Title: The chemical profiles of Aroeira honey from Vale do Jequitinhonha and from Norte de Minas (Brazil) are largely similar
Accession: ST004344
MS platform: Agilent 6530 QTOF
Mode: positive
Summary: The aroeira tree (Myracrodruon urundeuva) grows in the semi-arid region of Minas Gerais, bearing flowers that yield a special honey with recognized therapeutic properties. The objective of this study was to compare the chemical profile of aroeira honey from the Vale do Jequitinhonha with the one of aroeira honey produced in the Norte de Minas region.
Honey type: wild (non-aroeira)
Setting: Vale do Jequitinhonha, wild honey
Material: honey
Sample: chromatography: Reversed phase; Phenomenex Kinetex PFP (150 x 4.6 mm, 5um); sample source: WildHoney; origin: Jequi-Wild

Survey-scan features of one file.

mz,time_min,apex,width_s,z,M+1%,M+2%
303.143,8.65,9.8e2,7,-,-,-
323.199,8.65,9.3e2,11,-,-,-
324.216,8.66,1.7e3,5,-,-,-
144.981,8.66,1.0e3,4,-,-,-
279.160,8.66,1.4e3,29,-,-,-
349.101,8.66,1.1e3,7,-,-,-
207.032,8.67,1.3e3,14,-,-,-
141.003,8.67,1.0e3,18,-,-,-
231.076,8.67,8.8e2,7,-,-,-
137.965,8.68,8.8e2,11,-,-,-
315.156,8.69,1.5e3,12,-,-,-
293.149,8.69,1.3e3,4,-,-,-
109.074,8.69,1.1e3,7,-,-,-
140.956,8.69,1.1e3,22,-,-,-
229.073,8.69,1.0e3,4,-,-,-
245.098,8.69,1.0e3,7,-,-,-
409.136,8.69,9.5e2,4,-,-,-
463.163,8.70,1.5e3,6,-,-,-
217.107,8.70,1.3e3,14,-,-,-
111.010,8.70,1.0e3,19,-,-,-
320.187,8.71,2.4e3,5,-,-,-
110.070,8.71,1.5e3,8,-,-,-
138.964,8.71,1.1e3,17,-,-,-
179.073,8.71,9.8e2,8,-,-,-
162.055,8.71,9.6e2,5,-,-,-
225.110,8.71,9.3e2,6,-,-,-
349.141,8.73,1.6e3,6,-,-,-
111.045,8.73,1.2e3,14,-,-,-
139.075,8.73,9.5e2,18,-,-,-
373.182,8.74,2.4e3,14,-,-,-
141.960,8.74,1.2e3,18,-,-,-
123.116,8.75,1.1e3,24,-,-,-
345.147,8.75,1.0e3,12,-,-,-
161.060,8.76,1.5e3,44,-,-,-
331.129,8.76,1.4e3,5,-,-,-
167.035,8.76,1.4e3,9,-,-,-
287.139,8.76,1.1e3,7,-,-,-
131.051,8.77,1.1e3,4,-,-,-
245.076,8.77,9.6e2,4,-,-,-
347.121,8.77,2.0e3,6,-,-,-
